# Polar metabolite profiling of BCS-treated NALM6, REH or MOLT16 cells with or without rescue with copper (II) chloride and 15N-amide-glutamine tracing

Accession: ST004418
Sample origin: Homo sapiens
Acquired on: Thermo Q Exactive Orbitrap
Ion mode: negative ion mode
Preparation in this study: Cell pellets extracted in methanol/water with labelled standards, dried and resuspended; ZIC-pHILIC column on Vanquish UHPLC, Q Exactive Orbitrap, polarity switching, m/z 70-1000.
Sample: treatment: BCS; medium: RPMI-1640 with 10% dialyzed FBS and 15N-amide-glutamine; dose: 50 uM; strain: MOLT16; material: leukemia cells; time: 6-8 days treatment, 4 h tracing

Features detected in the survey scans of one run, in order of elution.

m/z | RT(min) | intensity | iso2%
258.012 | 4.05 | 1.5e6 | -
302.015 | 4.05 | 6.7e5 | -
129.032 | 4.08 | 2.0e6 | -
394.765 | 4.08 | 1.9e6 | -
126.988 | 4.08 | 1.6e6 | -
307.128 | 4.08 | 1.4e6 | -
243.991 | 4.08 | 1.1e6 | -
618.956 | 4.08 | 1.1e6 | -
78.906 | 4.08 | 9.5e5 | -
153.041 | 4.08 | 8.5e5 | -
443.096 | 4.08 | 6.3e5 | -
198.987 | 4.10 | 1.3e6 | -
154.049 | 4.10 | 9.4e5 | -
383.951 | 4.10 | 6.4e5 | -
259.095 | 4.12 | 1.0e6 | -
207.983 | 4.12 | 1.9e6 | -
229.017 | 4.12 | 1.7e6 | -
258.023 | 4.12 | 1.6e6 | -
139.031 | 4.12 | 1.5e6 | -
175.983 | 4.12 | 1.3e6 | -
247.978 | 4.12 | 1.2e6 | -
257.943 | 4.12 | 1.0e6 | -
258.872 | 4.12 | 6.9e5 | -
259.998 | 4.14 | 6.3e5 | -
257.952 | 4.15 | 1.8e6 | -
175.487 | 4.15 | 1.6e6 | -
138.944 | 4.15 | 1.4e6 | -
140.992 | 4.15 | 1.2e6 | -
175.026 | 4.15 | 1.2e6 | -
141.987 | 4.15 | 1.2e6 | -
140.994 | 4.15 | 1.0e6 | -
194.012 | 4.15 | 9.6e5 | -
263.972 | 4.15 | 9.0e5 | -
260.003 | 4.15 | 7.9e5 | -
87.997 | 4.17 | 2.1e6 | -
258.027 | 4.17 | 1.9e6 | -
257.934 | 4.17 | 1.7e6 | -
275.014 | 4.17 | 8.3e5 | -
246.970 | 4.17 | 8.1e5 | -
259.875 | 4.17 | 7.0e5 | -
200.985 | 4.20 | 1.4e6 | -
176.019 | 4.20 | 1.4e6 | -
230.081 | 4.22 | 1.1e6 | -
259.869 | 4.22 | 1.1e6 | -
167.989 | 4.22 | 1.1e6 | -
153.947 | 4.22 | 8.3e5 | -
230.004 | 4.26 | 7.3e5 | -
243.991 | 4.27 | 8.7e5 | -
178.988 | 4.29 | 1.7e6 | -
175.983 | 4.29 | 1.5e6 | -
258.187 | 4.31 | 5.0e5 | -
138.992 | 4.32 | 2.2e6 | -
139.025 | 4.32 | 2.1e6 | -
258.024 | 4.32 | 1.9e6 | -
173.027 | 4.32 | 1.6e6 | -
303.007 | 4.32 | 9.4e5 | -
257.952 | 4.34 | 1.9e6 | -
258.018 | 4.34 | 1.5e6 | -
198.015 | 4.34 | 2.1e6 | -
140.992 | 4.34 | 1.9e6 | -
138.944 | 4.34 | 1.8e6 | -
263.972 | 4.34 | 1.6e6 | -
219.983 | 4.36 | 1.6e6 | -
141.987 | 4.36 | 1.5e6 | -
258.028 | 4.36 | 1.4e6 | -
218.991 | 4.36 | 1.3e6 | -
173.008 | 4.39 | 2.3e6 | -
201.998 | 4.39 | 1.6e6 | -
307.130 | 4.39 | 1.5e6 | -
277.944 | 4.39 | 1.5e6 | -
259.964 | 4.39 | 1.3e6 | -
80.965 | 4.39 | 8.6e5 | -
364.992 | 4.41 | 1.5e6 | -
230.996 | 4.41 | 9.7e5 | -
136.006 | 4.41 | 2.3e6 | -
189.980 | 4.41 | 2.1e6 | -
175.977 | 4.41 | 9.6e5 | -
321.986 | 4.43 | 1.9e6 | -
258.012 | 4.44 | 2.1e6 | -
123.017 | 4.44 | 2.1e6 | -
108.005 | 4.44 | 1.6e6 | -
380.986 | 4.44 | 1.4e6 | -
229.975 | 4.46 | 2.2e6 | -
259.971 | 4.46 | 1.7e6 | -
243.991 | 4.46 | 1.6e6 | -
258.875 | 4.46 | 1.6e6 | -
259.873 | 4.46 | 1.2e6 | -
229.895 | 4.46 | 1.1e6 | -
260.097 | 4.46 | 9.5e5 | -
310.978 | 4.46 | 8.9e5 | -
200.984 | 4.49 | 1.9e6 | -
155.968 | 4.49 | 1.5e6 | -
140.052 | 4.49 | 1.3e6 | -
259.965 | 4.49 | 1.0e6 | -
94.981 | 4.51 | 2.2e6 | -
138.944 | 4.51 | 2.1e6 | -
244.008 | 4.51 | 1.1e6 | -
259.094 | 4.53 | 1.7e6 | -
109.985 | 4.53 | 1.4e6 | -
261.991 | 4.58 | 2.0e6 | -
